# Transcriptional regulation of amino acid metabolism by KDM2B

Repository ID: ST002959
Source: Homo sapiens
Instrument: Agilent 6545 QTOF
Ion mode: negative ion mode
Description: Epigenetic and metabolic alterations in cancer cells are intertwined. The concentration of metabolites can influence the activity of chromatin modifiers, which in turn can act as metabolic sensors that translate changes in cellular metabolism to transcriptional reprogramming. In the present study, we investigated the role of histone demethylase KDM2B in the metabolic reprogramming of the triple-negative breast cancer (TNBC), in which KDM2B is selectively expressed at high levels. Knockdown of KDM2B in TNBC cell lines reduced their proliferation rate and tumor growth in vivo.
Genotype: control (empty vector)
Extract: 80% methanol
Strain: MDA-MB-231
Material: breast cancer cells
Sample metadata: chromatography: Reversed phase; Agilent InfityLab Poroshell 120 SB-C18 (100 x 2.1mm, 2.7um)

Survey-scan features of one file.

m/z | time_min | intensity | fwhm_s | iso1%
161.045 | 5.39 | 7.3e4 | 214 | -
308.135 | 5.42 | 4.8e4 | 4 | -
291.098 | 5.43 | 1.6e5 | 4 | -
330.167 | 5.43 | 1.1e5 | 4 | 18
411.189 | 5.46 | 1.3e5 | 8 | -
234.025 | 5.47 | 7.8e4 | 63 | -
189.076 | 5.48 | 5.4e4 | 6 | -
144.065 | 5.49 | 8.3e4 | 4 | -
157.050 | 5.50 | 1.8e5 | 7 | -
190.050 | 5.51 | 9.5e4 | 2 | -
170.832 | 5.52 | 7.0e4 | 48 | -
388.172 | 5.54 | 5.8e4 | 4 | 19
261.128 | 5.56 | 3.3e5 | 2 | -
300.903 | 5.57 | 1.9e5 | 4 | 7
98.060 | 5.57 | 1.4e5 | 4 | -
265.133 | 5.57 | 1.1e5 | 4 | 11
178.033 | 5.57 | 8.4e4 | 4 | -
158.081 | 5.58 | 3.2e5 | 4 | -
267.081 | 5.58 | 1.6e5 | 4 | 12
116.927 | 5.58 | 1.1e5 | 45 | -
260.045 | 5.58 | 7.9e4 | 42 | -
171.065 | 5.58 | 7.2e4 | 60 | -
221.026 | 5.58 | 7.0e4 | 3 | -
231.931 | 5.58 | 4.7e4 | 5 | -
189.018 | 5.58 | 5.3e4 | 12 | -
158.977 | 5.62 | 9.5e4 | 47 | -
144.065 | 5.64 | 6.9e4 | 4 | -
296.082 | 5.66 | 1.4e5 | 4 | -
235.022 | 5.66 | 5.7e4 | 31 | -
252.088 | 5.68 | 1.9e5 | 4 | -
259.001 | 5.70 | 9.3e4 | 36 | -
221.026 | 5.70 | 8.3e4 | 6 | -
221.947 | 5.71 | 1.1e5 | 8 | -
615.209 | 5.73 | 5.6e4 | 4 | 30
144.034 | 5.73 | 5.2e4 | 42 | -
257.049 | 5.74 | 5.1e4 | 74 | -
491.645 | 5.74 | 4.9e4 | 5 | 66
419.241 | 5.76 | 5.3e4 | 4 | 23
331.141 | 5.76 | 4.8e4 | 5 | -
197.042 | 5.77 | 3.1e5 | 6 | 8
235.080 | 5.77 | 1.4e5 | 5 | -
187.013 | 5.77 | 1.1e5 | 5 | -
259.013 | 5.77 | 1.1e5 | 2 | -
117.018 | 5.77 | 1.0e5 | 12 | -
525.166 | 5.77 | 9.4e4 | 4 | 32
274.986 | 5.78 | 1.8e5 | 6 | -
260.045 | 5.78 | 8.5e4 | 12 | -
201.801 | 5.80 | 8.8e4 | 66 | -
159.065 | 5.81 | 9.0e4 | 5 | -
333.092 | 5.82 | 2.7e5 | 4 | 19
234.025 | 5.82 | 6.4e4 | 36 | -
188.092 | 5.83 | 3.7e5 | 4 | -
215.082 | 5.86 | 1.4e5 | 4 | -
98.023 | 5.86 | 6.0e4 | 166 | -
220.029 | 5.91 | 8.4e4 | 30 | -
281.112 | 5.91 | 4.9e4 | 4 | -
209.028 | 5.91 | 8.9e4 | 88 | -
235.022 | 5.92 | 5.5e4 | 18 | -
127.075 | 5.93 | 5.7e4 | 28 | -
220.064 | 5.95 | 2.4e5 | 4 | -
419.160 | 5.95 | 7.5e4 | 4 | 18
199.072 | 5.95 | 6.8e4 | 6 | 11
245.060 | 5.96 | 2.8e5 | 4 | 10
102.955 | 5.96 | 1.8e5 | 87 | -
131.034 | 5.96 | 7.1e4 | 18 | -
525.167 | 5.99 | 1.6e5 | 5 | 27
225.087 | 5.99 | 1.4e5 | 6 | 13
189.076 | 5.99 | 4.8e4 | 8 | -
642.323 | 6.01 | 1.3e5 | 4 | 33
158.977 | 6.01 | 9.9e4 | 8 | -
116.927 | 6.02 | 9.5e4 | 29 | -
336.157 | 6.03 | 2.0e5 | 4 | 16
209.003 | 6.04 | 7.6e4 | 14 | -
422.157 | 6.05 | 1.4e5 | 4 | 20
243.087 | 6.06 | 6.1e4 | 42 | -
318.110 | 6.07 | 5.6e4 | 4 | -
245.103 | 6.08 | 1.6e5 | 9 | 15
169.991 | 6.09 | 2.1e5 | 5 | -
126.000 | 6.09 | 1.3e5 | 5 | -
257.103 | 6.10 | 4.9e4 | 10 | -
293.150 | 6.12 | 2.3e5 | 4 | 12
352.162 | 6.12 | 4.8e4 | 4 | 19
327.135 | 6.14 | 8.4e4 | 4 | 25
179.841 | 6.16 | 8.1e4 | 110 | -
273.016 | 6.16 | 6.7e4 | 35 | -
199.071 | 6.16 | 5.9e4 | 5 | -
356.182 | 6.17 | 8.2e4 | 4 | 20
274.986 | 6.18 | 4.4e5 | 6 | -
197.042 | 6.18 | 3.0e5 | 6 | 9
235.080 | 6.18 | 1.3e5 | 5 | -
187.013 | 6.18 | 9.0e4 | 6 | -
116.034 | 6.18 | 8.6e4 | 442 | -
175.060 | 6.18 | 8.4e4 | 3 | -
291.894 | 6.18 | 5.3e4 | 5 | -
229.071 | 6.18 | 4.9e4 | 43 | -
199.804 | 6.19 | 4.3e5 | 73 | -
223.848 | 6.19 | 1.8e5 | 109 | -
205.839 | 6.19 | 1.3e5 | 86 | -
264.957 | 6.19 | 1.2e5 | 5 | -
276.986 | 6.19 | 6.0e4 | 4 | -
289.897 | 6.19 | 4.8e4 | 5 | -
254.928 | 6.20 | 5.8e4 | 4 | -
651.292 | 6.22 | 3.8e5 | 4 | 68
411.127 | 6.23 | 8.2e4 | 4 | 22
590.926 | 6.24 | 5.0e4 | 222 | -
201.076 | 6.26 | 1.0e5 | 59 | -
419.160 | 6.26 | 7.8e4 | 4 | 22
905.471 | 6.27 | 2.1e5 | 4 | 50
407.194 | 6.30 | 2.2e5 | 3 | 24
225.897 | 6.30 | 8.6e4 | 112 | -
209.003 | 6.30 | 7.3e4 | 4 | -
219.562 | 6.32 | 3.9e5 | 4 | -
287.125 | 6.34 | 1.1e5 | 4 | -
172.097 | 6.38 | 5.0e4 | 5 | -
145.030 | 6.39 | 1.2e5 | 20 | -
128.877 | 6.40 | 5.2e4 | 12 | -
346.129 | 6.40 | 4.8e4 | 4 | 39
215.868 | 6.42 | 1.0e5 | 78 | -
123.945 | 6.42 | 8.7e4 | 100 | -
377.041 | 6.42 | 7.7e4 | 4 | -
131.034 | 6.42 | 6.7e4 | 23 | -
179.017 | 6.42 | 5.7e4 | 99 | -
382.550 | 6.42 | 2.5e5 | 83 | 25
209.028 | 6.43 | 8.0e4 | 4 | -
390.167 | 6.49 | 2.3e5 | 4 | 18
500.309 | 6.50 | 2.8e5 | 4 | 27
699.320 | 6.50 | 1.3e5 | 4 | 81
302.151 | 6.51 | 1.7e5 | 4 | -
362.172 | 6.51 | 5.4e4 | 4 | -
295.112 | 6.52 | 8.1e4 | 4 | 19
221.946 | 6.54 | 2.7e5 | 60 | -
194.923 | 6.54 | 1.0e5 | 90 | -
132.867 | 6.55 | 6.6e4 | 123 | -
599.354 | 6.55 | 5.2e4 | 4 | 28
784.150 | 6.55 | 3.1e5 | 11 | -
630.784 | 6.57 | 1.4e5 | 5 | 65
207.930 | 6.57 | 2.2e5 | 244 | -
103.919 | 6.57 | 9.1e4 | 51 | -
230.882 | 6.57 | 5.8e4 | 108 | -
128.877 | 6.57 | 5.5e4 | 6 | -
785.154 | 6.58 | 1.2e5 | 11 | 27
432.096 | 6.58 | 5.6e4 | 4 | 24
356.092 | 6.60 | 1.3e5 | 4 | 15
229.882 | 6.61 | 1.4e5 | 107 | -
231.879 | 6.61 | 1.1e5 | 61 | -
172.867 | 6.61 | 9.3e4 | 106 | -
358.198 | 6.61 | 5.7e4 | 4 | -
222.852 | 6.61 | 5.6e4 | 85 | -
185.874 | 6.61 | 5.3e4 | 107 | -
177.844 | 6.62 | 9.4e4 | 110 | -
144.942 | 6.62 | 7.9e4 | 6 | -
228.885 | 6.62 | 7.7e4 | 108 | -
220.855 | 6.62 | 4.8e4 | 108 | -
243.087 | 6.63 | 6.8e4 | 28 | 18
331.140 | 6.65 | 6.9e4 | 47 | 19
337.997 | 6.66 | 6.2e4 | 4 | -
706.220 | 6.67 | 7.7e4 | 4 | 30
228.043 | 6.67 | 7.6e4 | 4 | -
254.067 | 6.67 | 5.0e4 | 32 | -
290.125 | 6.69 | 6.5e4 | 4 | -
316.187 | 6.69 | 8.0e4 | 4 | -
812.320 | 6.69 | 6.6e4 | 4 | 40
163.039 | 6.70 | 3.2e5 | 10 | -
332.125 | 6.70 | 5.1e4 | 3 | -
145.050 | 6.71 | 8.2e4 | 7 | -
680.315 | 6.71 | 5.5e4 | 5 | 72
396.188 | 6.72 | 5.0e4 | 4 | -
130.991 | 6.73 | 6.6e4 | 6 | -
187.006 | 6.75 | 3.6e5 | 6 | -
131.034 | 6.75 | 6.9e4 | 7 | -
159.065 | 6.76 | 4.8e5 | 6 | 8
363.112 | 6.78 | 5.0e4 | 4 | 25
687.328 | 6.79 | 6.1e4 | 3 | 58
221.902 | 6.81 | 2.3e5 | 7 | -
243.087 | 6.82 | 7.4e4 | 16 | -
154.013 | 6.82 | 4.9e4 | 5 | -
607.260 | 6.85 | 1.8e5 | 4 | 27
453.145 | 6.86 | 1.0e5 | 3 | 22
233.043 | 6.86 | 6.2e4 | 27 | -
234.025 | 6.86 | 6.1e4 | 99 | -
221.946 | 6.87 | 2.5e5 | 4 | -
235.022 | 6.88 | 5.2e4 | 85 | -
270.026 | 6.89 | 8.9e4 | 6 | -
187.860 | 6.92 | 5.4e4 | 91 | -
215.092 | 6.93 | 3.4e5 | 42 | -
472.241 | 6.93 | 1.0e5 | 4 | 28
158.011 | 6.93 | 7.5e4 | 74 | -
342.167 | 6.93 | 6.3e4 | 7 | -
487.195 | 6.93 | 4.7e4 | 4 | 31
241.119 | 6.95 | 3.1e5 | 4 | 12
233.103 | 6.96 | 8.5e4 | 3 | -
229.108 | 7.00 | 1.2e5 | 39 | 12
300.193 | 7.01 | 1.8e5 | 4 | -
505.197 | 7.02 | 1.6e5 | 4 | 26
385.246 | 7.02 | 5.4e4 | 4 | 17
185.027 | 7.03 | 2.6e5 | 11 | 9
362.176 | 7.03 | 1.7e5 | 4 | 16
158.081 | 7.03 | 1.2e5 | 2 | -
599.354 | 7.06 | 1.8e5 | 5 | 32
145.050 | 7.06 | 1.3e5 | 41 | -
